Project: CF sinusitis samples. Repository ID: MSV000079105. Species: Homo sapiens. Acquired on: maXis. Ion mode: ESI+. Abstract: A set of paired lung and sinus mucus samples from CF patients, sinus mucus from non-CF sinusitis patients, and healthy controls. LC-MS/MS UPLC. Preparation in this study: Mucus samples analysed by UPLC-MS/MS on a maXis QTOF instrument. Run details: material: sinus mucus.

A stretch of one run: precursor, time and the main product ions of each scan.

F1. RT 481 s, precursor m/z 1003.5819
strong (>30%): 659.2920 660.2911
medium (5-30%): 365.1367 367.2854 368.2774 371.8911 372.2960 435.9500 465.8622 661.2908 677.2914 919.1243
weak (<5%): 107.9668 228.9548 363.1769 366.1611 496.7757 563.5833 565.8392 662.2988 662.4322 678.3077 678.7069 679.3033 814.6924 899.6315 960.2039 978.1715

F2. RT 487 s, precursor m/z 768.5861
strong (>30%): 184.0753 210.1163 564.5406 618.2068 627.5406 709.5163 710.5167 768.5919
medium (5-30%): 108.0930 146.9821 158.9588 203.1815 226.9506 321.0482 366.3088 395.4417 428.8526 478.8206 513.8741 522.3043 540.7719 629.5344 631.9097 642.7520 659.2804 690.7263 700.4648 766.5741

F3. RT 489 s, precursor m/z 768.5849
strong (>30%): 184.0730
medium (5-30%): 104.1039 146.9859 159.0542 185.0833 192.1194 288.9304 336.9558 435.8419 460.8628 464.3214 500.8383 524.7770 564.5428 587.4832 607.0300 627.5364 643.2365 645.2672 649.1252 667.7236 685.2347 708.5186 709.5229 710.4853 711.5326 764.3201 765.5475

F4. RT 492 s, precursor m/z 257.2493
strong (>30%): 93.0698 98.9743 116.9321 134.9434 139.0045 139.1078 194.9101 197.0247 198.9198 200.9325 201.0567 236.9464
medium (5-30%): 103.0769 171.0308 187.0364 200.1096 214.0667 230.9376

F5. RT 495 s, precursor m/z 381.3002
strong (>30%): 103.0203 112.0280 114.0259 131.0012 149.0245 158.9287 182.8979 184.0733 193.0834 196.9158 197.1979 207.1353 242.2852 249.1264 275.0816 279.0702 295.2024 311.1972 313.1993 314.1957 316.8400 331.2168 341.2326 342.2466 343.1986 355.8750 359.2545 379.3159

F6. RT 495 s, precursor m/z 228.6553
strong (>30%): 98.9743 109.1033 112.9912 123.0823 124.9996 130.9998 131.0727 149.0114 185.0358
medium (5-30%): 141.0038 148.9711 190.0369

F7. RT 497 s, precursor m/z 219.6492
strong (>30%): 112.9920 131.0027 149.0160
medium (5-30%): 95.0872 98.9725 109.1025 111.0470 115.0227 116.9840 119.0032 132.0040 133.0395 153.0048 167.0261 189.0450 200.0026 213.1708
weak (<5%): 132.0795

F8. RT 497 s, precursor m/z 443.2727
strong (>30%): 323.2289 341.2354 342.2403 359.2490
medium (5-30%): 128.1093 131.0021 137.0181 140.1166 140.9801 149.0148 155.0306 177.0070 181.0829 195.0240 216.9973 248.1128 254.1302 289.1605 314.1145 324.2281 325.2502 343.2613 360.2558 363.2554 364.2510 371.2083 377.2590 378.2740

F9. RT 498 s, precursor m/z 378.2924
strong (>30%): 112.0295 223.0486 245.1572 359.2511
medium (5-30%): 121.0330 131.0013 149.0096 156.9902 191.0246 207.2069 208.1362 217.1497 221.0797 223.1381 224.0482 246.1651 247.1513 265.1775 286.1732 294.9184 295.1851 305.0801 310.9164 313.2712 323.2326 341.2427 341.3029 342.2406

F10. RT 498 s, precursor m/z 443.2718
strong (>30%): 323.2313 341.2376 359.2516
medium (5-30%): 100.9942 130.9975 149.1363 151.0185 154.9372 225.9833 235.1302 243.1379 278.9339 299.2165 311.1762 312.8671 321.0945 328.2414 330.8644 331.0635 331.2129 337.2066 339.2143 343.1876 344.8598 345.2405 378.2701 396.3207 441.3545

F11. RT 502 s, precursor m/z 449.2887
strong (>30%): 90.9736 137.0148 182.0510 187.0636 226.9476 246.1355 247.1200 253.1286 260.9200 300.8954 312.1670 329.2436 330.2622 341.2494 345.2405 346.2360 347.2959 362.2483 363.2300 364.2400 381.2972 381.3730 382.2975 391.1869 398.2606 426.8396 447.3806
medium (5-30%): 236.1139

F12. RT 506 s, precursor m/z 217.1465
strong (>30%): 112.9924 131.0015
medium (5-30%): 100.9922 116.9862 131.0818 149.0124 159.0868 165.1659 167.0229 168.0739 168.9135 187.1262 198.1325 201.1385
weak (<5%): 170.9605

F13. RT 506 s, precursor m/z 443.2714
strong (>30%): 323.2286 341.2396 359.2488
medium (5-30%): 112.9912 123.0425 131.0047 149.0124 155.0363 181.0267 214.9207 246.1386 260.0078 323.2593 325.2375 327.2146 332.8911 342.2451 343.1965 344.2576 360.2506 361.2754 365.2583 377.2551 385.2666 396.8241 397.2603 415.2867 417.3008

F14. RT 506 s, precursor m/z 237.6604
strong (>30%): 95.0851 131.0021
medium (5-30%): 98.9743 109.0989 112.9984 123.1175 131.0294 132.8307 149.0127 161.1393 163.1540 167.0247 181.1553 225.0120

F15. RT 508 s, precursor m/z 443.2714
strong (>30%): 323.2321 341.2389 359.2476
medium (5-30%): 121.0637 126.9855 131.0043 154.9422 161.0003 161.0205 171.9821 177.0006 289.8818 316.8577 324.2358 325.2411 342.2430 343.1913 343.2531 345.2110 350.2508 360.2548 361.2451 364.2472 369.1865 379.2772 385.2617 387.3075 441.3645

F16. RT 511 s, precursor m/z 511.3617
strong (>30%): 511.3613
medium (5-30%): 123.0381 152.0696 198.9991 236.9219 237.0690 247.0950 266.0987 312.0193 327.2542 328.9196 353.1508 362.2293 381.2914 387.2527 388.0285 400.8440 409.2254 413.3018 424.4745 431.7962 465.2481 477.2803 480.8435 508.4521
weak (<5%): 291.1573 410.2446 505.8257

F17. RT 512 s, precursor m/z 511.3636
strong (>30%): 511.3684
medium (5-30%): 111.0806 157.0127 168.0713 212.0883 236.9311 256.9713 263.1558 282.8967 309.8575 328.6670 332.8475 339.2258 355.9426 366.2250 378.1463 381.3070 384.6604 398.8486 400.0100 428.2470 451.7439 464.3471 470.3101 491.3214 496.2347 503.8984 506.2018

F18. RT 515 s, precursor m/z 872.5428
strong (>30%): 200.9579 203.1787 226.9596 385.1836 422.8401 483.2599 518.3230 529.3460 552.8999 599.4974 604.7325 606.5593 621.5068 663.7491 728.7758 739.6960 745.4857 771.6664 784.5571 800.5473 804.5536 804.7084 805.5629 806.5629 807.6317 809.5426 810.5452 813.5724

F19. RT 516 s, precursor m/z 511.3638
strong (>30%): 511.3654
medium (5-30%): 121.1009 134.0653 140.1425 146.9810 198.9878 220.9347 238.9080 240.2696 240.9241 242.9176 271.1119 304.8994 309.1048 320.8557 324.1617 330.9042 339.2246 355.2296 355.2933 360.8557 363.9624 423.8187 446.8041 487.3592 490.3382 509.2557 509.6151

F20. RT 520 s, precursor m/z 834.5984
strong (>30%): 184.0731 236.2403 264.2740 492.4838 493.4842 831.5635
medium (5-30%): 185.1333 207.9992 237.2375 340.2885 362.2634 390.3843 472.9076 474.4652 475.4743 494.4843 526.3282 631.5904 647.4973 654.5228 709.5009 768.5975 772.5043 777.5656 816.5858 817.5876 830.5580 832.6023

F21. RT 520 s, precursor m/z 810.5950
strong (>30%): 184.0744
medium (5-30%): 146.9811 208.0023 742.5513 808.5909 810.5998
weak (<5%): 185.0778 186.0741 208.9956 265.9623 391.3089 431.8707 454.2684 508.3130 552.2776 593.7950 602.5223 624.5072 627.5480 628.5594 629.5505 683.4987 740.5515 742.5938 748.6922 807.5430 807.6021 807.6524

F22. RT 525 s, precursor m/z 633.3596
strong (>30%): 226.9540 227.2086 264.2676 362.9263 430.9158 478.3026 483.3167 528.8424 631.3845
medium (5-30%): 262.9234 271.1119 277.1220 295.1577 309.1958 408.8913 436.8605 483.4261 503.7912 520.5274 520.8090 522.5863 542.3512 567.8008 576.3499 600.3748 608.3350 621.4622 631.4456

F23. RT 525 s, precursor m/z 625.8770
strong (>30%): 138.0535 204.0903 263.1364 264.2663 268.9568 282.2744 284.9120 336.9302 366.1408 366.3126 474.0379 487.8997 535.8496 536.7299 542.2770 543.8075 558.1865 616.3705 616.8665 617.8901 623.3837
medium (5-30%): 226.9516 266.9012 300.8746 368.8806 491.5994 497.7521 625.8707

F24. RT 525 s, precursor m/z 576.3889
strong (>30%): 158.9588 222.9122 369.2018 390.8681 442.2443 460.9055 565.3942 576.3874
medium (5-30%): 242.9300 288.9101 304.9063 305.9185 306.8904 314.7533 338.8692 342.2444 365.0909 371.2850 375.1220 382.3103 386.9041 471.8133 500.8695 504.3586 520.8181 540.3647 573.3992 574.2734

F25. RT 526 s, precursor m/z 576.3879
strong (>30%): 325.1765 338.2173 576.3915
medium (5-30%): 104.9911 234.8922 235.1455 279.1799 288.9169 304.9029 306.9636 353.8842 369.9287 374.8561 380.8757 387.3036 392.8971 395.2992 415.3597 425.7630 439.1346 443.8055 444.8837 461.1106 485.8446 531.2892 569.5331 573.5154 574.4037

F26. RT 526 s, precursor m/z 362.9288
strong (>30%): 158.9632
medium (5-30%): 159.9666 167.1052 178.0932 181.0856 193.1166 194.9351 214.9207 218.1539 226.9503 278.9040 297.0584 300.8905 320.8878 320.9127 361.1582 361.2609

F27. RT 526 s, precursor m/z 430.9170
strong (>30%): 147.1162 158.9620 168.0662 215.0842 226.9511 227.0766 227.9700 294.9458 321.2158 343.1839 343.2097 374.3900 377.2180 378.7851 387.1352 402.8531 429.3286
medium (5-30%): 158.0093 201.1329 301.8939 313.2157 322.8730 383.2838 409.2979

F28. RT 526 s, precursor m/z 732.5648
strong (>30%): 184.0745 339.2893
medium (5-30%): 125.0019 158.9689 178.1304 183.8330 185.0868 265.2617 281.2888 307.3124 326.8943 336.9302 340.2920 348.9037 392.3647 393.2877 400.8543 529.2727 569.7515 588.5352 591.5517 592.5764 631.7546 667.3328 725.5665 730.2218 730.4907 732.5541

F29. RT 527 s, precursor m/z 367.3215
strong (>30%): 142.0811 185.0466 186.9139 193.0917 239.0526 302.8871 314.8910 325.3165

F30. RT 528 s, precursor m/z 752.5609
strong (>30%): 120.9639 146.9883 184.0720 218.1980 244.9816 267.8416 294.9629 361.2821 364.2461 364.2680 364.3004 389.3098 390.3176 549.5086 571.4907 592.5687 611.5363 637.2590
medium (5-30%): 158.9656 186.0788 278.9373 390.2742 399.2581 553.8971 574.8220 576.5745 591.5566 612.5736
